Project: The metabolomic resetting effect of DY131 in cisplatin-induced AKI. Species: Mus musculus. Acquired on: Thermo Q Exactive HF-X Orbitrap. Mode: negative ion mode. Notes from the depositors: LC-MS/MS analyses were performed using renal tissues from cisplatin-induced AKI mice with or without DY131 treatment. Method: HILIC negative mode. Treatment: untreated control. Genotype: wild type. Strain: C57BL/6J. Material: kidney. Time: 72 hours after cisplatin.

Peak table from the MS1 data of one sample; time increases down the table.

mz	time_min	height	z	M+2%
252.144	4.85	1.0e5	-	-
198.089	4.85	5.1e4	-	-
205.118	4.85	5.0e4	-	-
206.911	4.86	7.9e4	-	-
114.018	4.86	6.8e4	-	-
240.160	4.88	2.5e4	-	-
314.172	4.88	2.4e4	-	-
316.116	4.89	4.6e4	-	-
163.024	4.89	3.0e4	-	-
120.011	4.91	2.0e5	-	-
131.993	4.91	1.7e5	-	-
113.034	4.91	1.2e5	-	-
78.958	4.91	4.9e4	-	-
190.995	4.92	6.8e4	-	-
283.078	4.92	5.5e4	-	-
145.006	4.92	4.0e4	-	-
127.896	4.92	3.9e4	-	-
250.963	4.92	3.8e4	-	-
172.060	4.92	3.7e4	-	-
150.055	4.92	3.6e4	-	-
79.938	4.92	3.0e4	-	-
200.092	4.92	2.8e4	-	-
284.267	4.92	2.5e4	-	-
194.045	4.92	2.4e4	-	-
371.058	4.94	3.7e4	-	-
293.176	4.94	2.6e4	-	-
169.061	4.94	1.8e4	-	-
207.050	4.94	1.2e4	-	-
367.104	4.95	3.0e4	-	-
123.901	4.97	2.4e5	-	-
118.040	4.97	3.5e4	-	-
226.083	4.97	3.5e4	-	-
280.236	4.97	2.6e4	-	-
191.979	4.97	1.7e4	-	-
288.076	4.98	1.2e5	-	-
134.864	4.98	2.2e4	-	-
314.064	4.98	1.8e4	-	-
446.065	4.98	1.8e4	-	-
215.032	5.00	8.4e4	-	-
74.024	5.00	2.9e4	-	-
199.133	5.00	1.6e4	-	-
397.116	5.00	1.5e4	-	-
253.092	5.00	1.3e4	-	-
190.036	5.01	2.8e4	-	-
370.078	5.01	1.3e4	-	-
181.047	5.03	1.8e5	-	-
202.025	5.03	6.6e4	-	-
259.129	5.03	5.8e4	-	-
229.118	5.03	4.5e4	-	-
244.043	5.03	4.4e4	-	-
341.083	5.03	3.0e4	-	-
359.014	5.03	2.0e4	-	-
225.149	5.03	1.7e4	-	-
374.991	5.04	4.6e4	-	-
197.042	5.04	4.2e4	-	-
149.944	5.04	2.2e4	-	-
272.062	5.06	2.0e5	-	-
142.050	5.06	7.6e4	-	-
335.135	5.06	2.4e4	-	-
183.004	5.06	1.4e4	-	-
146.965	5.08	1.9e5	-	-
299.072	5.08	1.2e5	-	-
245.042	5.08	1.1e5	-	-
220.995	5.08	4.3e4	-	-
247.040	5.08	3.6e4	-	-
174.076	5.08	2.7e4	-	-
343.099	5.08	2.6e4	-	-
262.092	5.08	1.8e4	-	-
108.044	5.08	1.2e4	-	-
192.958	5.09	2.0e4	-	-
267.073	5.11	8.7e4	-	-
172.957	5.11	3.8e4	-	-
211.001	5.11	2.3e4	-	-
168.102	5.11	2.3e4	-	-
125.899	5.12	1.0e5	-	-
109.051	5.12	5.7e4	-	-
154.036	5.12	3.8e4	-	-
234.975	5.12	2.9e4	-	-
196.061	5.12	2.6e4	-	-
243.098	5.12	2.5e4	-	-
241.216	5.12	1.8e4	-	-
137.023	5.14	4.7e4	-	-
139.025	5.14	4.7e4	-	-
145.049	5.14	2.9e4	-	-
102.018	5.15	2.0e5	-	-
150.038	5.15	1.0e5	-	-
230.046	5.15	5.7e4	-	-
327.181	5.15	3.9e4	-	-
330.122	5.17	2.5e5	-	-
163.060	5.17	1.7e5	-	-
306.033	5.17	1.4e5	-	-
370.139	5.17	1.4e5	-	-
203.022	5.17	7.5e4	-	-
263.062	5.17	6.7e4	-	-
109.040	5.17	4.1e4	-	-
173.081	5.17	3.3e4	-	-
227.201	5.17	2.3e4	-	-
159.065	5.17	2.1e4	-	-
122.975	5.18	1.5e5	-	-
418.207	5.18	8.2e4	-	-
132.867	5.18	4.3e4	-	-
197.092	5.20	9.5e4	-	-
174.991	5.20	9.4e4	-	-
147.065	5.20	8.1e4	-	-
416.192	5.20	6.8e4	-	-
299.006	5.20	4.9e4	-	-
297.243	5.20	3.2e4	-	-
282.252	5.20	2.9e4	-	-
280.236	5.20	2.8e4	-	-
177.039	5.20	2.7e4	-	-
303.232	5.20	2.2e4	-	-
144.029	5.21	2.4e5	-	-
158.045	5.21	1.7e5	-	-
328.106	5.21	1.5e5	-	-
311.077	5.21	8.7e4	-	-
191.019	5.21	8.5e4	-	-
137.034	5.21	6.8e4	-	-
245.992	5.21	5.9e4	-	-
167.012	5.21	5.3e4	-	-
95.975	5.21	4.9e4	-	-
221.066	5.21	4.7e4	-	-
302.072	5.21	2.4e4	-	-
160.060	5.23	2.4e5	-	-
88.003	5.23	2.0e5	-	-
152.995	5.23	1.2e5	-	-
340.124	5.23	8.9e4	-	-
269.088	5.23	5.0e4	-	-
309.170	5.24	6.9e4	-	-
305.074	5.26	8.3e4	-	-
81.952	5.29	2.4e5	-	-
281.996	5.29	1.8e5	-	-
117.018	5.29	1.2e5	-	-
876.093	5.29	1.1e5	-	-
346.989	5.29	9.6e4	-	-
279.233	5.32	1.6e5	-	-
145.049	5.32	5.8e4	-	-
411.984	5.33	1.5e5	-	-
120.037	5.33	1.3e5	-	-
191.019	5.33	7.5e4	-	-
122.975	5.35	1.1e5	-	-
127.014	5.35	8.5e4	-	-
189.087	5.35	8.1e4	-	-
127.636	5.37	1.5e5	-	-
286.024	5.37	1.2e5	-	-
102.055	5.38	1.6e5	-	-
275.032	5.38	1.4e5	-	-
131.034	5.40	2.2e5	-	-
71.013	5.40	2.0e5	-	-
204.087	5.40	1.9e5	-	-
149.044	5.40	1.9e5	-	-
105.018	5.40	1.8e5	-	-
366.108	5.40	1.5e5	-	-
269.161	5.40	7.6e4	-	-
187.097	5.40	4.2e4	-	-
87.007	5.41	2.5e5	-	-
340.103	5.41	2.0e5	-	-
274.060	5.41	6.7e4	-	-
192.033	5.41	6.5e4	-	-
221.066	5.41	6.3e4	-	-
197.092	5.41	6.1e4	-	-
96.968	5.41	6.0e4	-	-
140.034	5.41	4.2e4	-	-
196.001	5.43	1.4e5	-	-
262.069	5.44	5.9e4	-	-
133.013	5.44	5.0e4	-	-
323.078	5.44	2.4e4	-	-
125.899	5.46	7.8e4	-	-
132.029	5.46	6.8e4	-	-
102.018	5.46	5.6e4	-	-
302.072	5.46	5.2e4	-	-
167.012	5.46	5.1e4	-	-
208.984	5.46	4.7e4	-	-
117.018	5.47	2.0e5	-	-
174.991	5.47	6.6e4	-	-
190.036	5.47	2.3e4	-	-
229.082	5.47	2.2e4	-	-
132.867	5.47	2.0e4	-	-
223.996	5.47	1.5e4	-	-
146.965	5.49	2.4e5	-	-
94.029	5.49	8.4e4	-	-
150.041	5.49	6.4e4	-	-
238.049	5.49	6.3e4	-	-
259.012	5.49	4.3e4	-	-
315.081	5.49	3.7e4	-	-
359.051	5.49	3.5e4	-	-
250.145	5.49	1.9e4	-	-
254.015	5.49	1.8e4	-	-
199.968	5.50	1.7e5	-	-
287.052	5.50	6.7e4	-	-
186.113	5.50	1.7e4	-	-
309.170	5.52	4.0e4	-	-
206.154	5.52	3.3e4	-	-
295.227	5.52	2.0e4	-	-
230.114	5.54	6.7e4	-	-
172.957	5.54	3.3e4	-	-
92.024	5.54	2.8e4	-	-
160.910	5.54	2.7e4	-	-
139.050	5.55	1.2e5	-	-
129.055	5.55	7.6e4	-	-
166.050	5.55	4.8e4	-	-
225.169	5.55	4.1e4	-	-
202.938	5.58	2.0e5	-	-
115.039	5.58	1.1e5	-	-
204.936	5.58	7.0e4	-	-
176.034	5.58	5.8e4	-	-
312.932	5.60	1.1e5	-	-
490.857	5.60	7.7e4	-	-
95.024	5.60	5.8e4	-	-
588.832	5.61	2.5e5	-	-
454.917	5.61	1.9e5	-	-
604.865	5.61	1.3e5	-	-
143.969	5.61	1.3e5	-	-
392.879	5.61	1.2e5	-	-
982.740	5.61	1.2e5	-	-
187.000	5.61	1.1e5	-	-
688.808	5.63	2.4e5	-	-
786.786	5.63	1.8e5	-	-
590.831	5.63	1.8e5	-	-
410.908	5.63	1.8e5	-	-
132.945	5.63	1.5e5	-	-
980.738	5.63	1.4e5	-	-
137.995	5.63	1.3e5	-	-
294.902	5.66	1.2e5	-	-
102.018	5.66	5.9e4	-	-
212.103	5.67	2.1e5	-	-
199.968	5.67	5.3e4	-	-
239.077	5.67	5.2e4	-	-
226.119	5.67	3.9e4	-	-
229.022	5.69	2.5e5	-	-
152.034	5.69	8.0e4	-	-
242.043	5.69	4.1e4	-	-
137.023	5.69	3.9e4	-	-
165.052	5.69	3.9e4	-	-
140.034	5.69	3.1e4	-	-
297.243	5.69	3.0e4	-	-
173.056	5.70	1.9e5	-	-
138.019	5.70	9.8e4	-	-
175.983	5.70	7.7e4	-	-
253.092	5.70	7.4e4	-	-
105.018	5.70	6.2e4	-	-
146.023	5.70	3.7e4	-	-
125.034	5.70	3.3e4	-	-
123.901	5.72	1.7e5	-	-
283.141	5.72	3.0e4	-	-
164.071	5.72	2.4e4	-	-
194.081	5.72	1.2e4	-	-
114.935	5.73	2.5e5	-	-
269.125	5.73	1.4e5	-	-
133.013	5.73	6.6e4	-	-
125.899	5.73	6.3e4	-	-
199.097	5.73	4.9e4	-	-
96.008	5.73	3.2e4	-	-
350.869	5.73	2.6e4	-	-
79.956	5.73	2.3e4	-	-
73.028	5.75	4.0e4	-	-
91.029	5.75	2.4e4	-	-
183.973	5.75	1.7e4	-	-
236.860	5.77	2.3e4	-	-
233.154	5.77	2.3e4	-	-
191.019	5.77	1.8e4	-	-
432.814	5.77	1.3e4	-	-
102.055	5.78	1.7e5	-	-
211.081	5.78	7.2e4	-	-
203.022	5.78	2.8e4	-	-
71.013	5.78	1.1e4	-	-
196.993	5.80	1.9e4	-	-
168.102	5.81	1.9e4	-	-
215.032	5.81	1.6e4	-	-
108.044	5.81	1.4e4	-	-
125.017	5.83	2.4e5	-	-
228.080	5.83	3.2e4	-	-
185.081	5.83	2.9e4	-	-
202.025	5.83	2.4e4	-	-
164.034	5.83	2.1e4	-	-
157.122	5.84	5.5e4	-	-
143.070	5.84	4.9e4	-	-
235.981	5.84	2.6e4	-	-
241.217	5.84	1.4e4	-	-
199.169	5.84	1.4e4	-	-
187.097	5.86	2.3e5	-	-
217.107	5.86	6.7e4	-	-
169.086	5.86	2.2e4	-	-
171.102	5.88	2.2e5	-	-
167.020	5.88	1.7e5	-	-
144.065	5.88	4.4e4	-	-
192.066	5.88	1.4e4	-	-
211.108	5.88	8.7e3	-	-
213.016	5.89	3.3e4	-	-
118.040	5.89	3.0e4	-	-
250.144	5.89	2.1e4	-	-
278.929	5.89	1.8e4	-	-
272.161	5.91	6.3e4	-	-
241.011	5.91	2.7e4	-	-
280.236	5.91	2.5e4	-	-
325.184	5.91	1.4e4	-	-
183.004	5.91	1.2e4	-	-
223.082	5.91	1.1e4	-	-
149.044	5.92	1.3e5	-	-
277.217	5.92	1.0e4	-	-
71.013	5.92	9.5e3	-	-
205.082	5.94	7.4e4	-	-
428.071	5.94	2.7e4	-	-
92.024	5.94	2.2e4	-	-
269.069	5.94	2.0e4	-	-
237.061	5.94	1.6e4	-	-
376.906	5.94	1.2e4	-	-
207.050	5.96	4.8e4	-	-
236.918	5.96	1.2e4	-	-
265.075	5.96	8.9e3	-	-
165.040	5.97	4.0e4	-	-
197.042	5.97	2.3e4	-	-
185.081	5.99	4.9e4	-	-
140.034	5.99	2.1e4	-	-
193.008	5.99	1.5e4	-	-
145.061	6.00	9.9e4	-	-
174.991	6.00	6.4e4	-	-
240.098	6.00	4.1e4	-	-
190.036	6.00	1.4e4	-	-
360.035	6.00	1.3e4	-	-
199.035	6.02	6.2e4	-	-
164.071	6.02	2.5e4	-	-
260.088	6.04	7.0e4	-	-
124.039	6.04	6.1e4	-	-
280.060	6.05	3.6e4	-	-
295.227	6.05	2.0e4	-	-
374.094	6.05	1.7e4	-	-
192.989	6.07	8.2e4	-	-
109.039	6.07	4.2e4	-	-
216.050	6.07	3.0e4	-	-
205.989	6.07	2.6e4	-	-
234.025	6.07	2.2e4	-	-
132.867	6.07	1.9e4	-	-
160.910	6.07	1.7e4	-	-
127.896	6.08	2.6e4	-	-
103.002	6.10	2.6e5	-	-
157.122	6.10	5.8e4	-	-
311.168	6.10	2.0e4	-	-
182.031	6.10	1.5e4	-	-
537.665	6.12	1.3e5	1	-
96.968	6.12	5.5e4	-	-
156.029	6.12	3.6e4	-	-
122.975	6.12	3.3e4	-	-
82.953	6.12	3.2e4	-	-
86.024	6.12	2.6e4	-	-
315.080	6.12	2.1e4	-	-
208.045	6.12	1.9e4	-	-
514.671	6.13	2.0e5	-	-
525.664	6.13	1.4e5	-	-
165.018	6.13	7.5e4	-	-
309.170	6.13	5.0e4	-	-
303.233	6.13	1.9e4	-	-
501.664	6.15	1.6e5	-	-
429.126	6.15	1.1e5	-	-
327.180	6.15	4.7e4	-	-
234.046	6.16	2.5e5	-	-
85.003	6.16	9.0e4	-	-
166.983	6.16	4.9e4	-	-
179.037	6.19	2.6e5	-	-
328.984	6.19	2.6e5	-	-
738.999	6.19	1.5e5	-	-
172.957	6.21	2.6e5	-	-
140.556	6.21	2.4e5	-	-
112.998	6.21	1.1e5	-	-
277.054	6.21	9.0e4	-	-
281.248	6.22	1.6e5	-	-
177.039	6.22	7.3e4	-	-
103.039	6.24	1.8e5	-	-
74.024	6.27	2.3e5	-	-
203.028	6.27	2.0e5	-	-
114.935	6.27	1.9e5	-	-
123.901	6.27	1.5e5	-	-
243.098	6.28	4.3e4	-	-
102.018	6.28	4.0e4	-	-
233.154	6.28	2.3e4	-	-
340.067	6.30	3.2e4	-	-
280.028	6.30	2.7e4	-	-
125.899	6.31	5.8e4	-	-
214.119	6.31	1.8e4	-	-
286.060	6.33	1.1e5	-	-
164.071	6.33	2.2e4	-	-
173.092	6.35	1.0e5	-	-
241.094	6.35	1.8e4	-	-
227.067	6.36	9.0e4	-	-
159.029	6.36	7.8e4	-	-
143.990	6.36	4.1e4	-	-
259.130	6.38	5.1e4	-	-
216.098	6.38	3.1e4	-	-
218.006	6.38	2.5e4	-	-
91.029	6.38	2.2e4	-	-
320.038	6.38	1.9e4	-	-
265.083	6.39	2.0e5	-	-
290.020	6.39	7.0e4	-	-
71.013	6.39	5.2e4	-	-
79.956	6.39	2.1e4	-	-
182.031	6.39	1.5e4	-	-
172.957	6.41	1.3e5	-	-
163.024	6.41	5.5e4	-	-
193.034	6.41	5.0e4	-	-
196.993	6.41	3.6e4	-	-
172.001	6.41	3.2e4	-	-
